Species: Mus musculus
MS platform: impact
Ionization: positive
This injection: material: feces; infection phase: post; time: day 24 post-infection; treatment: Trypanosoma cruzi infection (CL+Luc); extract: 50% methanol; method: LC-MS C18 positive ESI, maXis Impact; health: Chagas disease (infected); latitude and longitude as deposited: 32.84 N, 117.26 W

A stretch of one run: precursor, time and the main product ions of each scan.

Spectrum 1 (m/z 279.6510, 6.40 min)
M/Z|I(rel)
81.0744|22
86.0997|19
95.0905|9
104.1105|53
107.0895|10
109.1066|7
112.9949|27
118.9244|9
125.0037|23
131.0054|20
136.9366|25
139.0344|10
149.0194|18
154.9441|32
159.1209|8
162.9477|13
172.9549|24
180.9619|17
184.0782|100
185.0810|8
190.9668|18
198.9711|28
216.9838|41
225.1372|7
228.9826|13
240.1025|9
244.0292|7
258.0435|8

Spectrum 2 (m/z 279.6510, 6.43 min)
M/Z|I(rel)
81.0753|22
86.1014|13
93.0733|13
95.0887|12
104.1111|47
105.0723|10
107.0882|14
112.9949|25
118.9234|9
121.1045|17
125.0032|29
131.0060|18
136.9342|25
139.0363|11
149.0154|21
154.9448|17
162.9501|16
172.9587|11
180.9626|26
184.0764|100
185.0800|11
190.9659|23
198.9713|44
216.9809|23
225.1386|12
228.9817|18
240.0996|13
257.1095|12

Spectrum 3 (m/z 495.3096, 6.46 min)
M/Z|I(rel)
119.0884|6
121.1063|6
131.0771|7
143.0907|6
147.1195|5
179.0766|5
184.0740|19
222.1326|37
223.1310|7
327.1983|5
331.2280|6
333.2417|9
335.2091|7
336.2283|5
353.2027|9
357.2831|6
367.2133|8
385.2287|7
412.2543|5
413.2411|5
425.1843|6
431.2441|8
449.2561|13
467.2651|9
468.2733|5
493.2684|5
493.3032|7
495.3085|100

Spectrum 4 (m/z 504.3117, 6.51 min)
M/Z|I(rel)
95.0884|3
97.0699|4
103.0802|3
119.0895|3
131.0739|11
147.1198|3
194.1095|3
201.1009|3
230.1202|3
257.1943|5
259.1393|3
383.3363|5
419.1689|3
431.2434|7
432.2494|3
433.2796|3
434.2838|3
447.2453|3
449.2571|21
450.2623|8
467.2687|11
468.3014|37
468.8042|14
469.3061|9
501.3539|9
502.3145|3
502.3617|8
504.3112|100

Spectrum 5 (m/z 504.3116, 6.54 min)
M/Z|I(rel)
95.0911|2
103.0805|2
117.0969|2
131.0740|8
133.0880|2
133.1057|2
171.1221|2
184.0768|4
201.0979|4
201.1702|2
230.1205|6
259.1427|3
275.1496|2
320.1846|2
384.3378|2
431.2534|3
447.2438|3
449.2604|5
450.2622|3
467.2670|3
468.3010|28
468.8016|17
469.3054|3
469.8032|4
501.3540|7
502.2886|2
502.3513|5
504.3118|100

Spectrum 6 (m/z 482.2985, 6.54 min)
M/Z|I(rel)
131.0748|5
135.1213|2
149.0996|3
159.1204|4
175.1517|2
181.0844|3
184.0782|3
187.1474|3
189.1296|3
189.1664|2
194.1100|3
201.0994|10
230.1191|7
308.2980|22
309.3011|3
339.2733|3
351.2491|3
353.1969|3
397.2708|3
437.2662|12
438.2707|2
446.2875|26
446.7882|13
447.2923|4
463.2948|5
479.3035|4
480.3448|3
482.2985|100

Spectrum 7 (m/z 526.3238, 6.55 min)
M/Z|I(rel)
81.0754|1
103.0787|1
117.0975|2
131.0748|9
133.0899|1
135.1218|2
142.0314|5
165.0976|2
175.1506|1
194.1100|2
201.1005|5
223.1293|2
230.1228|4
239.1515|1
255.1376|1
259.1440|4
288.1616|2
449.2634|2
451.2562|1
467.2588|2
468.2732|1
469.2659|1
490.3138|34
490.7719|2
490.8165|19
491.3160|5
524.2603|1
526.3248|100

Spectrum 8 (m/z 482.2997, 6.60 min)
M/Z|I(rel)
89.0631|3
104.1124|3
107.0905|3
117.0936|4
133.0921|7
149.1022|5
184.0780|3
201.0987|4
303.1432|3
308.2968|14
309.2979|4
333.2430|3
425.2272|4
437.2612|3
446.2902|9
446.7888|6
479.2803|3
479.3166|4
482.2981|100

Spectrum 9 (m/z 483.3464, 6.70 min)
M/Z|I(rel)
89.0646|6
126.0253|1
131.0773|2
133.0899|8
177.1157|4
184.0764|1
283.1783|1
308.2947|3
353.2171|1
464.2797|1
467.3625|1
481.2934|7
481.3315|11
483.3469|100

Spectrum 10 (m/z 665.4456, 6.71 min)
M/Z|I(rel)
81.0733|1
95.0882|1
109.1051|1
123.1225|1
135.1194|1
151.1155|1
261.2260|2
262.2273|2
279.2356|9
280.2394|6
281.2440|1
297.2471|2
298.2467|1
335.1846|1
337.2066|1
355.2106|1
371.2111|1
389.2190|1
486.3668|1
549.3535|1
576.3698|2
577.3827|1
659.3967|1
662.4394|1
662.8734|15
663.3777|10
663.8754|7
665.4470|100

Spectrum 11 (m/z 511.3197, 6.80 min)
M/Z|I(rel)
103.0807|1
107.0870|2
117.0943|1
131.0735|4
174.0910|1
181.0816|2
194.1108|2
201.1013|2
230.1189|2
345.2009|1
347.1755|1
355.2150|1
439.1713|1
475.2519|1
475.3094|17
475.8080|8
476.3186|4
482.3136|1
495.3438|1
509.2888|4
511.3181|100

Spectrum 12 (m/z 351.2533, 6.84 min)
M/Z|I(rel)
95.0875|10
98.9801|93
105.0747|10
109.1061|18
116.9891|60
121.0328|11
123.0484|39
133.1060|9
135.0001|24
135.1212|14
145.1035|12
147.1203|20
149.1376|11
153.0122|12
161.1322|13
172.9794|27
175.1546|11
179.0398|9
190.9903|61
202.1284|8
208.9994|55
233.0020|24
251.0122|16
331.3126|17
335.1937|15
337.2081|9
349.2380|53
351.2524|100

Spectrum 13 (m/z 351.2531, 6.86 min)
M/Z|I(rel)
95.0883|11
98.9791|100
105.0749|9
109.1055|11
116.9912|52
119.0893|10
121.1058|12
123.0478|33
133.1056|11
135.0004|19
135.1215|13
147.1215|12
149.1365|9
150.1177|8
153.0110|11
158.9992|12
159.1217|10
161.1375|12
172.9816|20
190.9898|68
209.0001|58
233.0002|18
251.0114|13
255.2132|10
331.3114|15
335.1924|10
349.2360|32
351.2536|55

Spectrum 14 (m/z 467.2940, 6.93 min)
M/Z|I(rel)
89.0653|5
149.0989|6
204.9815|5
223.1331|5
292.2997|12
310.3129|5
355.2198|7
411.3548|7
465.2960|16
467.2942|100

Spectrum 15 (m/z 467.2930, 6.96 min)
M/Z|I(rel)
119.0868|5
135.1228|10
137.0924|6
147.1196|5
149.1004|6
292.3009|11
389.2189|5
411.3649|8
438.2886|9
447.2671|7
467.2942|100

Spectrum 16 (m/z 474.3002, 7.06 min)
M/Z|I(rel)
109.1037|2
131.0726|4
135.1211|2
139.0292|2
147.1191|1
152.0376|2
161.1344|1
165.0951|4
174.0970|4
180.0800|2
181.0852|2
201.0104|2
201.0984|4
202.1061|2
203.1100|2
223.1327|3
230.1206|4
259.1401|4
390.2671|1
403.2287|2
430.3079|1
438.2909|31
438.7899|16
439.2942|10
439.7863|2
472.2486|2
472.3509|2
474.3005|100

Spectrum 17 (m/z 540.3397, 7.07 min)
M/Z|I(rel)
89.0644|1
103.0788|1
117.0921|1
131.0741|3
133.0896|3
134.0923|1
147.1201|1
175.1387|1
177.1171|1
189.0830|1
230.1185|1
242.2837|1
303.1511|1
361.1862|2
419.2302|1
477.2727|1
487.3261|1
504.3267|5
504.8376|4
505.3245|1
505.8351|1
511.3358|2
512.3417|1
535.3082|1
537.3262|1
538.2764|1
540.3404|100

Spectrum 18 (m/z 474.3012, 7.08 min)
M/Z|I(rel)
95.0901|2
109.1061|3
121.1037|2
131.0738|3
133.1063|3
135.1197|3
151.0789|2
161.1365|2
165.0946|6
175.1147|2
181.0818|5
194.1107|3
201.1012|4
201.1658|1
203.1193|3
205.1251|2
230.1223|3
249.1068|2
259.1378|4
313.2006|1
353.2018|2
438.2896|34
438.7923|27
439.2936|8
472.3246|2
474.3006|100

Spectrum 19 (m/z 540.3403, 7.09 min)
M/Z|I(rel)
117.0964|1
133.0913|3
175.1356|2
177.1144|1
201.1031|1
203.1825|1
313.1999|1
361.1781|1
419.2285|2
497.3188|1
504.3313|6
504.8276|4
505.3352|2
511.3391|3
511.8331|1
512.3397|1
538.3547|1
540.3403|100

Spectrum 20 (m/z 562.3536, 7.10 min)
M/Z|I(rel)
95.0895|2
103.0817|1
131.0747|4
135.1150|1
149.1362|3
194.1158|1
367.3379|2
369.3553|1
491.2998|1
521.2942|1
526.3019|3
526.3412|7
526.8389|5
527.3384|4
527.8468|2
531.3300|2
532.3520|1
533.3483|2
533.8503|2
559.3218|2
560.3356|3
562.3542|100

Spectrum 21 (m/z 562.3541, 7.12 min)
M/Z|I(rel)
103.0425|2
119.0899|2
131.0728|3
175.1403|4
317.1810|2
491.3129|2
513.3276|3
514.3270|2
526.3336|8
526.8398|4
527.3467|4
531.3376|5
533.3478|3
559.3340|7
560.3297|4
562.3533|100

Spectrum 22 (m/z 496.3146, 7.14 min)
M/Z|I(rel)
86.0984|2
89.0618|3
109.1047|2
116.0741|4
131.0742|2
149.1355|2
389.2166|2
460.3042|3
460.7972|3
467.3148|6
467.8125|2
493.3172|3
494.3205|2
496.3132|100

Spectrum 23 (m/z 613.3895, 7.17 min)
M/Z|I(rel)
103.0787|2
117.0981|1
131.0743|12
132.0752|1
133.0824|1
189.1143|2
194.1142|1
201.1011|1
210.1040|1
230.1215|2
259.1431|1
288.1597|1
327.1780|1
345.1930|1
385.2252|1
435.2644|1
441.3458|2
549.3558|1
577.3066|1
577.3794|25
577.8796|18
578.3799|7
578.8785|3
579.3752|1
611.4019|1
613.3890|100

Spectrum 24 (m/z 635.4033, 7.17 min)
M/Z|I(rel)
103.0783|3
131.0749|12
132.0761|2
149.1367|1
189.1136|2
193.1176|2
230.1206|2
247.1572|1
259.1394|1
353.2033|1
355.2148|2
443.2665|1
599.3417|1
599.3906|23
599.8209|1
599.8955|18
600.3906|7
600.8871|1
632.4595|2
633.3535|2
633.4573|1
635.4031|100

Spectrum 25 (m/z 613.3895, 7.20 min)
M/Z|I(rel)
103.0797|1
117.0948|2
131.0746|14
132.0775|1
175.1384|1
177.0944|1
189.1140|1
194.1092|1
201.1028|2
230.1201|1
288.1642|1
435.2627|1
441.3423|2
577.3791|28
577.8782|17
578.3795|7
578.8841|2
610.3535|1
611.4055|1
613.3887|100

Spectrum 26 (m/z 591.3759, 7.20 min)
M/Z|I(rel)
103.0790|2
117.0933|1
131.0744|11
132.0775|2
175.1377|1
180.1050|1
181.1238|1
189.1185|2
230.1194|2
247.1562|1
259.1456|2
403.2293|1
501.3050|1
533.3464|2
555.2795|1
555.3659|29
555.8670|18
556.3695|6
556.8836|1
589.3265|1
589.3729|1
589.4073|1
591.3764|100

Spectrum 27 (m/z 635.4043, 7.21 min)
M/Z|I(rel)
103.0806|2
117.0950|2
131.0750|10
132.0793|1
145.1070|1
175.1394|2
189.1143|1
194.1091|1
230.1213|1
321.2090|1
339.2245|12
340.2274|1
353.2063|2
354.2115|1
355.2182|2
357.1795|1
357.2337|20
358.2367|3
375.2453|8
403.2358|2
461.2733|1
599.3890|18
599.8912|10
600.3955|6
632.4559|2
633.3873|2
635.4033|100

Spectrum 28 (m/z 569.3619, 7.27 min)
M/Z|I(rel)
95.0915|1
103.0797|1
117.0945|2
131.0738|2
157.1278|1
175.1335|1
181.0829|1
205.1123|1
242.2924|1
313.1994|1
361.1861|1
419.2254|1
501.3497|1
505.3268|1
523.3303|1
533.3526|7
533.8486|3
534.3558|2
540.3588|2
540.8621|1
567.3713|1
569.3617|100

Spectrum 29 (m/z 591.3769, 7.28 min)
M/Z|I(rel)
81.0363|1
99.0881|1
117.0951|2
131.0743|2
151.0791|6
165.0943|1
175.0821|2
175.1402|1
191.1083|2
201.0993|1
247.0993|1
322.1077|1
343.1670|1
347.1707|1
403.2339|1
405.2172|1
480.3619|1
555.3639|6
555.8247|2
555.8670|4
556.3700|2
562.3624|2
562.8763|2
563.3721|1
589.3310|1
589.3688|1
589.4120|1
591.3744|100

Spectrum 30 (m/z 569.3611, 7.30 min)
M/Z|I(rel)
59.0570|1
81.0339|1
89.0622|1
103.0430|2
117.0961|3
131.0735|2
142.9435|1
175.1370|2
233.1781|1
242.2870|1
294.1182|1
322.1113|1
331.2253|1
343.1711|1
343.2607|1
361.1841|1
389.2508|1
419.2296|1
477.2709|1
533.3508|6
533.8494|4
534.3558|1
540.3595|3
540.8597|1
567.3788|1
569.3622|100

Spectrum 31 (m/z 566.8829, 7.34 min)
M/Z|I(rel)
103.0422|44
117.0950|38
118.0926|22
131.0764|51
142.9403|36
175.1364|39
242.2868|26
361.1825|32
477.2707|22
505.3329|22
533.3464|100
533.8109|23
533.8445|36
534.3693|30
535.3126|29
540.3624|34
540.8699|24
563.3813|27
563.8838|31
564.3712|29
565.3770|28

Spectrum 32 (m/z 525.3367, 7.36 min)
M/Z|I(rel)
87.0489|1
99.0828|1
104.1115|7
117.0958|4
131.0735|3
175.1354|2
184.0767|26
331.1745|2
341.3075|1
389.2162|2
447.2579|2
455.3298|2
489.3273|5
489.8264|3
496.3342|5
496.8341|3
523.3275|2
525.3360|100

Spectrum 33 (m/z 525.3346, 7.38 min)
M/Z|I(rel)
86.0998|1
104.1121|5
115.0801|1
175.1332|2
184.0782|20
185.0811|1
341.3097|3
371.2454|1
389.2132|2
447.2655|2
455.3400|2
489.3267|3
490.3037|1
496.3328|3
496.8337|4
505.2946|1
506.3107|1
525.3345|100

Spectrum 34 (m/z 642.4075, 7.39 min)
M/Z|I(rel)
103.0792|5
117.0955|3
131.0744|17
132.0780|2
165.0949|9
175.1379|2
189.1160|3
230.1182|1
259.1449|2
277.2144|1
288.1602|1
339.2230|1
346.2754|2
465.3719|1
469.3643|12
470.3702|4
606.3190|1
606.3971|22
606.9019|17
607.4089|7
607.9042|3
639.4064|2
642.4082|100

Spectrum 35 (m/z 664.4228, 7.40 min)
M/Z|I(rel)
103.0752|2
117.0951|5
131.0737|18
132.0786|2
175.1364|2
346.2752|6
383.2084|1
501.3040|2
628.4085|19
628.9094|14
629.4090|5
629.9279|2
661.3699|3
661.4610|3
662.3641|2
664.4224|100

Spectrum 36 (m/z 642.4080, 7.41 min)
M/Z|I(rel)
89.0635|1
103.0807|3
117.0977|2
131.0744|18
137.1004|1
165.0945|11
175.1337|2
189.1158|1
199.0285|2
230.1198|1
247.1572|1
259.1403|1
327.1845|2
385.2235|1
403.2330|1
469.3634|18
470.3716|4
501.3138|1
606.3969|24
606.8996|16
607.4001|8
607.9058|2
627.4042|1
638.8720|1
639.3862|1
639.4325|1
639.4918|2
642.4089|100

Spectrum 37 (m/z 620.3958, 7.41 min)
M/Z|I(rel)
81.0370|1
103.0798|3
117.0964|4
131.0738|16
132.0767|1
175.1388|1
189.1172|1
201.1006|2
259.1413|1
327.1775|1
353.1989|1
385.2249|1
403.2265|2
584.3857|22
584.8850|18
585.3868|7
585.8953|1
618.4025|1
620.3942|100

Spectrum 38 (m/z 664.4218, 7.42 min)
M/Z|I(rel)
103.0793|2
117.0942|2
131.0741|12
132.0759|2
175.1355|3
189.1169|1
230.1198|2
233.1737|2
259.1388|1
346.2738|2
357.2321|2
365.2007|2
383.2231|2
628.4105|17
628.9130|12
629.4105|3
629.9247|2
631.3835|2
635.4116|2
661.3697|2
661.4671|3
662.3542|2
662.4559|2
664.4216|100

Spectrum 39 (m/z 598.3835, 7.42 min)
M/Z|I(rel)
103.0427|2
117.0949|1
131.0730|12
132.0758|2
175.1360|1
201.0968|2
230.1208|1
294.1155|2
403.2306|3
562.3712|30
562.8708|12
563.3730|5
563.8730|4
583.4448|1
595.3939|2
598.3806|100

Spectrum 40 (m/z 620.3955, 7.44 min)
M/Z|I(rel)
117.0948|4
131.0744|11
165.0931|1
175.1377|3
189.1146|1
287.1461|1
294.1181|1
323.2501|1
327.1801|1
353.2007|2
371.2110|2
540.0144|1
555.3807|1
584.3847|16
584.8827|11
585.3929|7
585.8876|2
617.3970|2
620.3947|100

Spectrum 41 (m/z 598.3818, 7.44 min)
M/Z|I(rel)
117.0962|2
131.0732|9
175.1365|1
259.1417|1
288.1601|1
294.1134|3
322.1071|1
389.2563|1
562.3722|21
562.8743|13
563.3759|6
595.3040|2
596.2819|1
596.3466|1
598.3808|100

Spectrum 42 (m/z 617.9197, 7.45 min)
M/Z|I(rel)
103.0799|19
117.0942|16
131.0742|70
133.0903|8
159.1210|14
175.1394|11
189.1208|7
230.1204|12
233.1787|8
288.1665|10
294.1135|14
295.1160|10
322.1068|13
584.3846|99
584.8862|100
585.3911|24
585.9026|10
614.3810|13
614.9047|9
615.3700|14
615.4070|10
616.3504|11
616.4168|7

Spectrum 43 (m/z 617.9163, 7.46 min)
M/Z|I(rel)
95.0880|7
99.0860|6
103.0778|11
117.0967|28
131.0743|54
133.0973|8
163.0976|6
175.1358|12
189.1141|6
191.0990|7
259.1445|10
371.2089|7
405.2121|12
584.3848|100
584.8343|9
584.8862|70
585.3884|19
585.8949|7
591.3929|10
591.8918|15
614.3978|14
614.8885|6
615.4083|7
616.3700|11

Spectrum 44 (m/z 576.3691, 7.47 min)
M/Z|I(rel)
103.0420|2
117.0945|2
131.0735|8
189.1088|2
230.1186|2
259.1411|2
313.2120|1
322.1083|3
327.1838|1
363.1463|2
523.3301|1
540.3580|21
540.8599|14
541.3649|7
541.8497|1
547.3588|2
573.3886|1
574.3824|2
576.3690|100

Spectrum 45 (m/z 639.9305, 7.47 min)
M/Z|I(rel)
99.0856|19
103.0435|31
117.0950|89
131.0746|54
132.0771|20
157.1078|18
165.0949|83
175.1386|43
186.1282|15
333.1543|16
391.1958|17
469.3626|19
606.3970|100
606.8975|77
607.4011|18
613.4047|37
613.9073|32
623.3730|20
636.4252|44
636.9204|39
637.4110|17
638.3445|50

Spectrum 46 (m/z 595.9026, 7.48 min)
M/Z|I(rel)
87.0486|14
103.0426|10
117.0952|59
131.0745|50
149.1384|13
151.0804|13
175.1373|34
233.1790|13
255.1586|10
313.2043|15
361.1880|10
477.2744|12
487.3221|10
525.3443|13
558.3367|11
562.3207|15
562.3718|100
562.8702|60
563.3782|45
569.3810|17
569.8799|12
592.3662|15
592.8854|13
593.3840|11
594.2828|58
594.3490|26

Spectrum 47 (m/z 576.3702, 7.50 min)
M/Z|I(rel)
115.0806|1
117.0938|3
118.1008|1
131.0754|4
157.1264|1
175.1368|1
371.2377|1
375.2060|1
433.2424|1
487.3258|1
540.3597|9
540.8613|4
541.3721|2
547.3731|1
547.8478|1
573.3687|1
576.3685|100

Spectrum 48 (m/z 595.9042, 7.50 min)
M/Z|I(rel)
81.0753|16
99.0850|16
103.0424|29
117.0941|100
131.0740|33
151.0794|18
157.1264|47
175.0560|23
175.1354|52
197.1219|18
205.1075|15
233.1785|32
294.1151|16
303.1438|15
361.1880|22
419.2292|40
457.3351|16
477.2697|29
525.3380|19
535.3055|21
558.3340|15
562.3706|100
562.8752|64
569.3821|70
569.8927|25
593.3607|23
594.2846|87
594.3402|21

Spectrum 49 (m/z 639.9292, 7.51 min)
M/Z|I(rel)
99.0845|25
103.0439|36
117.0955|36
131.0743|43
157.1048|28
165.0953|81
175.1365|53
233.1756|24
275.1186|27
331.2122|22
333.1509|36
355.1213|22
391.1954|30
449.2299|25
469.3748|23
507.2802|25
606.3984|100
606.8638|25
606.8975|43
607.4030|29
613.4043|30
613.9064|54
614.4108|28
617.3666|22
636.4189|60
636.9239|27
637.4151|28
638.3442|54

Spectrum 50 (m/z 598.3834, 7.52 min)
M/Z|I(rel)
81.0362|1
87.0476|1
103.0432|1
117.0955|3
131.0750|2
157.1264|1
175.1379|2
233.1805|1
313.1994|1
361.1833|1
371.2428|1
419.2285|1
447.3027|1
477.2659|1
535.3156|1
562.3757|2
562.8696|2
563.3806|1
569.3784|2
569.8895|1
570.3831|1
593.3500|1
595.2877|1
595.3467|1
595.4544|1
598.3832|100

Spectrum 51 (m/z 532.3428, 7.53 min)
M/Z|I(rel)
117.0965|1
131.0752|7
194.1115|1
327.1776|2
389.2513|1
496.3336|43
496.7435|1
496.8354|20
497.3358|8
497.8352|2
529.3573|1
532.3427|100
